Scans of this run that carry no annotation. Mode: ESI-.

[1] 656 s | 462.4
# strong (over 30%)
462.4 184.1 166.1 112.0
# medium (5 to 30%)
185.1 167.1 140.1 124.0 122.1 113.0
# weak (up to 5%)
138.1

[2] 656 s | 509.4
# strong (over 30%)
509.4 509.3

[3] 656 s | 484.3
# strong (over 30%)
312.3 126.9

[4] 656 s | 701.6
# strong (over 30%)
642.6 641.6
# medium (5 to 30%)
643.6 312.3
# weak (up to 5%)
701.5 699.4 699.4 670.4 578.3 386.0 329.3 312.3 283.0 227.2 126.9

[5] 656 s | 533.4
# strong (over 30%)
473.4
# medium (5 to 30%)
533.3 475.4 474.4
# weak (up to 5%)
474.3 473.4 473.3 468.2 387.3 272.5 126.9

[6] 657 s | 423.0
# strong (over 30%)
423.4 365.2

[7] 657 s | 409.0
# strong (over 30%)
409.4 391.3 391.2 390.3 389.3

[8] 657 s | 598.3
# strong (over 30%)
534.4 533.4
# medium (5 to 30%)
535.4 283.0 260.0 255.2 239.1
# weak (up to 5%)
534.3

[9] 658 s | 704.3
# strong (over 30%)
643.6 642.6 641.6 312.3
# medium (5 to 30%)
702.5 644.6 643.7 643.0 643.0 641.6 535.3 409.0 313.3 312.5 304.2 303.2 227.2 126.9

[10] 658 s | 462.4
# strong (over 30%)
462.4 184.1 166.1 112.0
# medium (5 to 30%)
185.1 167.1 140.1 124.0

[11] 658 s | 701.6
# strong (over 30%)
642.6 641.6
# medium (5 to 30%)
643.6 643.6 313.3 312.3
# weak (up to 5%)
701.5 699.4 656.6 643.3 642.4 375.8 325.3 126.9

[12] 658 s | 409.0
# strong (over 30%)
409.4 407.3 391.3 390.3 389.3 278.3

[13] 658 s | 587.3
# strong (over 30%)
535.4 534.4 533.4 113.0

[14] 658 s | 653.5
# strong (over 30%)
312.3
# medium (5 to 30%)
653.4 537.3 484.3 313.3 282.3 189.0 171.0 169.0 163.0 145.0
# weak (up to 5%)
312.3

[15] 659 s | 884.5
# strong (over 30%)
126.9
# medium (5 to 30%)
838.5 227.2
# weak (up to 5%)
840.7 839.6 409.4 301.2

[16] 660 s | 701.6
# strong (over 30%)
642.6 641.6
# medium (5 to 30%)
643.6 312.3
# weak (up to 5%)
701.5 653.6 644.6 643.5 642.6 631.2 313.3 228.2 227.2 126.9

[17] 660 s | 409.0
# strong (over 30%)
390.3 389.3 126.9

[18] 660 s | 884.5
# strong (over 30%)
126.9
# medium (5 to 30%)
838.5
# weak (up to 5%)
840.7 839.5 774.8 227.2

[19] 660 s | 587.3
# strong (over 30%)
534.4 533.4
# medium (5 to 30%)
535.4 423.4 255.2 113.0

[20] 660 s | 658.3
# strong (over 30%)
611.3 610.6 598.3 593.3 579.3 578.3 534.3 514.3 355.7

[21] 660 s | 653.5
# strong (over 30%)
312.3
# medium (5 to 30%)
653.4 485.3 484.3 281.0 239.0 189.0 163.0 145.0 119.0 113.0

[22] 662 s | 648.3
# strong (over 30%)
611.3 174.1

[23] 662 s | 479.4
# strong (over 30%)
389.3

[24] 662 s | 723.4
# strong (over 30%)
723.4 126.9
# medium (5 to 30%)
677.4 312.3 249.1

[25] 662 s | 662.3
# strong (over 30%)
618.5 617.5 601.5 531.4
# medium (5 to 30%)
643.6 613.5 602.5 560.3 532.4 363.2 362.1 126.9

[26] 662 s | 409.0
# strong (over 30%)
390.3 389.3 311.3 191.0

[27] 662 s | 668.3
# strong (over 30%)
668.4 283.3 191.1

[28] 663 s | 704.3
# strong (over 30%)
643.6 642.6 312.3
# medium (5 to 30%)
702.5 644.6 641.6 623.9 578.3 313.3 229.1 126.9
# weak (up to 5%)
643.9 409.0

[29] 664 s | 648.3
# strong (over 30%)
172.1 126.9

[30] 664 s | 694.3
# strong (over 30%)
692.4 174.8 126.9

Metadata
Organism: Asparagopsis taxiformis
Acquired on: Bruker timsTOF
Preparation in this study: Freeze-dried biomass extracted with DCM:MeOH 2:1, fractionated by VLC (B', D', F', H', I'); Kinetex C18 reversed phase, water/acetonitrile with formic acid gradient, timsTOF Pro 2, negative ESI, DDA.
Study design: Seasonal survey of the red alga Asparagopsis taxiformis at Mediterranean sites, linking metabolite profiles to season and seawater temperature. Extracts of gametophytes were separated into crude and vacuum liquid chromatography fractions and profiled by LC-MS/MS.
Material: gametophyte thalli
Time: Winter
Sampling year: 2022
Sample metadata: chromatography: Reversed phase; Phenomenex Kinetex C18 (50 x 2.1mm,1.7um)
Project: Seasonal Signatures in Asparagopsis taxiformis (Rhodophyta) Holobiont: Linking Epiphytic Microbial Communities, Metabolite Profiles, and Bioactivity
